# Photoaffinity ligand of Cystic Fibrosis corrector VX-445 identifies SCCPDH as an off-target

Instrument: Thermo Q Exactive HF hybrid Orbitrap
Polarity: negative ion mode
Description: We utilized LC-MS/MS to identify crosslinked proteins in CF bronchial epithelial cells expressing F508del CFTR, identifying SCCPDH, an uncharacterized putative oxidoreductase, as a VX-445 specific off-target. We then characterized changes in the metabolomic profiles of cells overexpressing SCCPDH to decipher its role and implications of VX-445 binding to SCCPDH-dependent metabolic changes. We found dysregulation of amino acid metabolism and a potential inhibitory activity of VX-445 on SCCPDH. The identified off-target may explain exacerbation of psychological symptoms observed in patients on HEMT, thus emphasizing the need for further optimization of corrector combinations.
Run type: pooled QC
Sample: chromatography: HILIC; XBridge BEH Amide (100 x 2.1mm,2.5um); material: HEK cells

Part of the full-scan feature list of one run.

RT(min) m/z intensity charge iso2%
8.16 116.928 4.0e5 - -
8.17 100.933 4.1e5 - -
8.20 171.006 1.6e6 - -
8.21 214.048 1.0e6 1 1
8.22 89.024 3.7e5 - -
8.27 613.162 9.6e5 - -
8.28 231.932 3.4e5 1 -
8.28 478.091 7.3e5 - -
8.29 306.077 2.0e7 1 5
8.29 133.013 7.1e5 - -
8.30 89.024 3.7e5 - -
8.30 406.002 3.5e5 1 -
8.31 116.928 1.0e6 - -
8.31 100.933 3.4e5 - -
8.31 226.065 9.2e5 1 3
8.31 100.933 3.3e5 - -
8.31 128.035 3.1e5 - -
8.32 171.006 2.2e6 1 -
8.32 146.045 3.3e5 - -
8.32 225.061 1.2e7 1 2
8.32 328.059 4.1e5 1 5
8.32 203.067 8.6e5 - -
8.32 133.014 7.9e5 - -
8.32 89.024 3.8e5 - -
8.32 161.045 3.3e5 1 -
8.33 179.056 4.0e6 - -
8.33 653.141 4.9e5 1 5
8.33 146.045 4.1e5 - -
8.33 393.073 1.0e6 1 4
8.33 320.062 4.5e5 1 -
8.34 96.970 2.9e5 - -
8.34 203.067 8.3e5 1 -
8.35 346.056 6.4e6 1 1
8.35 526.120 3.0e5 - -
8.35 215.033 3.9e5 1 -
8.35 229.012 3.3e5 1 -
8.36 112.985 3.0e5 - -
8.36 203.067 5.9e5 - -
8.37 116.928 9.7e5 - -
8.38 100.933 3.1e5 - -
8.39 100.933 3.0e5 - -
8.42 132.030 6.8e5 - -
8.44 323.029 1.2e6 1 2
8.44 168.043 3.0e5 - -
8.45 132.030 7.6e5 - -
8.47 100.933 3.2e5 - -
8.48 168.043 3.6e5 1 -
8.49 228.064 5.0e5 1 1
8.49 89.024 3.3e5 - -
8.49 168.043 3.6e5 1 -
8.51 96.970 4.4e5 - -
8.51 189.051 3.1e5 1 2
8.53 96.970 1.5e6 - -
8.53 78.959 7.6e5 - -
8.53 196.894 2.9e5 - -
8.53 96.970 2.0e6 - -
8.55 96.970 4.1e6 - -
8.56 96.969 4.9e6 - -
8.56 78.959 1.8e6 - -
8.56 96.970 6.4e6 - -
8.57 78.959 2.7e6 - -
8.57 89.024 3.3e5 - -
8.58 96.970 7.4e6 - -
8.58 78.959 2.9e6 - -
8.60 176.935 1.6e6 - -
8.60 390.901 4.2e5 - -
8.60 96.969 8.1e6 - -
8.60 78.959 3.0e6 1 1
8.60 194.946 2.6e6 - -
8.60 196.894 7.0e5 - -
8.61 78.959 3.0e6 1 1
8.61 292.924 1.3e6 - -
8.62 89.024 3.7e5 - -
8.63 78.959 2.3e6 - -
8.64 96.970 7.2e6 - -
8.67 196.895 4.5e5 - -
8.68 96.970 3.8e6 - -
8.68 78.959 1.3e6 - -
8.68 89.024 3.3e5 - -
8.71 196.895 4.7e5 - -
8.76 89.024 3.1e5 - -
8.78 96.970 1.3e6 - -
8.79 96.970 1.4e6 - -
8.85 291.944 3.0e5 - -
8.86 116.928 3.5e5 - -
8.87 96.970 9.0e5 - -
8.92 78.959 3.3e5 - -
8.94 116.928 3.4e5 - -
8.95 89.024 3.1e5 - -
9.00 300.049 3.5e5 1 -
9.03 96.970 8.4e5 - -
9.04 89.024 3.0e5 - -
9.05 307.115 4.4e5 1 -
9.06 154.062 5.6e5 - -
9.06 78.959 3.4e5 - -
9.09 96.969 9.5e5 - -
9.10 133.014 3.2e5 - -
9.11 154.062 9.7e5 - -
9.11 116.928 3.7e5 - -
9.12 173.104 6.5e5 - -
9.13 78.959 4.0e5 - -
9.13 173.104 7.5e5 1 -
9.15 133.014 3.4e5 - -
9.15 96.970 1.0e6 - -
9.15 89.024 3.1e5 - -
9.17 89.024 3.1e5 - -
9.20 96.970 1.0e6 - -
9.24 96.969 1.0e6 - -
9.28 362.051 5.6e5 1 -
9.29 96.970 9.7e5 - -
9.30 89.024 2.9e5 - -
9.32 145.098 5.1e5 - -
9.32 133.014 4.2e5 - -
9.34 259.023 4.1e5 1 -
9.34 145.098 7.7e5 1 -
9.35 96.970 1.2e6 - -
9.35 133.014 4.8e5 1 1
9.35 116.928 4.7e5 - -
9.35 78.959 4.5e5 - -
9.36 89.024 3.1e5 - -
9.37 96.970 1.1e6 - -
9.39 272.054 1.0e6 1 -
9.39 78.959 4.2e5 - -
9.41 96.970 1.0e6 - -
9.43 273.038 7.3e5 1 2
9.46 89.024 3.0e5 - -
9.46 78.959 3.9e5 - -
9.49 96.970 9.5e5 - -
9.51 96.970 9.8e5 - -
9.56 96.970 9.6e5 - -
9.57 78.959 3.7e5 - -
9.57 89.024 2.9e5 - -
9.61 96.970 9.3e5 - -
9.62 116.928 2.9e5 - -
9.66 96.970 9.5e5 - -
9.69 96.969 9.2e5 - -
9.72 96.970 9.2e5 - -
9.74 96.970 9.5e5 - -
9.78 96.970 9.3e5 - -
9.84 116.928 2.9e5 - -
9.85 96.970 9.0e5 - -
9.88 96.970 8.4e5 - -
9.92 96.970 8.3e5 - -
9.94 96.970 8.7e5 - -
9.95 96.969 8.5e5 - -
9.98 221.060 5.1e5 - -
9.99 540.054 3.0e5 1 4
9.99 662.103 2.1e6 1 5
9.99 221.060 1.6e6 - -
10.01 78.959 3.2e5 - -
10.03 89.024 2.9e5 - -
10.04 221.060 3.7e6 1 5
10.05 319.037 3.6e5 1 4
10.08 259.023 3.5e5 1 2
10.09 333.060 2.0e6 1 2
10.09 96.970 8.2e5 - -
10.12 96.970 8.0e5 - -
10.16 96.970 7.9e5 - -
10.22 96.970 7.5e5 - -
10.25 96.970 7.5e5 - -
10.29 96.970 7.0e5 - -
10.29 158.978 1.6e6 - -
10.30 116.928 2.9e5 - -
10.30 130.983 2.8e5 - -
10.31 159.979 3.7e5 - -
10.34 114.988 5.7e5 - -
10.35 386.940 3.8e5 1 40
10.36 272.959 2.7e6 1 29
10.37 96.960 1.5e6 - -
10.38 100.933 3.3e5 - -
10.38 158.978 1.1e7 - -
10.38 130.983 1.0e6 - -
10.39 114.988 9.4e5 1 16
10.39 160.975 1.6e6 - -
10.40 96.960 4.9e6 - -
10.40 159.979 1.4e6 1 -
10.40 274.957 5.9e5 - -
10.40 100.933 3.7e5 - -
10.40 606.075 4.2e6 - -
10.40 164.934 6.7e5 1 4
10.40 674.051 5.0e5 1 13
10.41 96.960 5.9e6 - -
10.41 116.928 3.9e5 - -
10.42 607.079 8.3e5 - -
10.44 89.024 2.9e5 - -
10.44 96.960 4.9e6 1 1
10.45 96.960 5.7e6 - -
10.45 114.988 5.0e5 - -
10.45 116.928 3.2e5 - -
10.46 164.934 3.1e5 - -
10.47 96.960 3.0e6 - -
10.48 96.960 2.3e6 - -
10.51 96.969 5.8e5 - -
10.51 96.969 5.6e5 - -
10.52 96.970 5.7e5 - -
10.56 96.970 5.7e5 - -
10.56 158.978 9.8e5 - -
10.56 96.960 4.2e5 - -
10.57 96.969 5.8e5 - -
10.59 96.970 6.0e5 - -
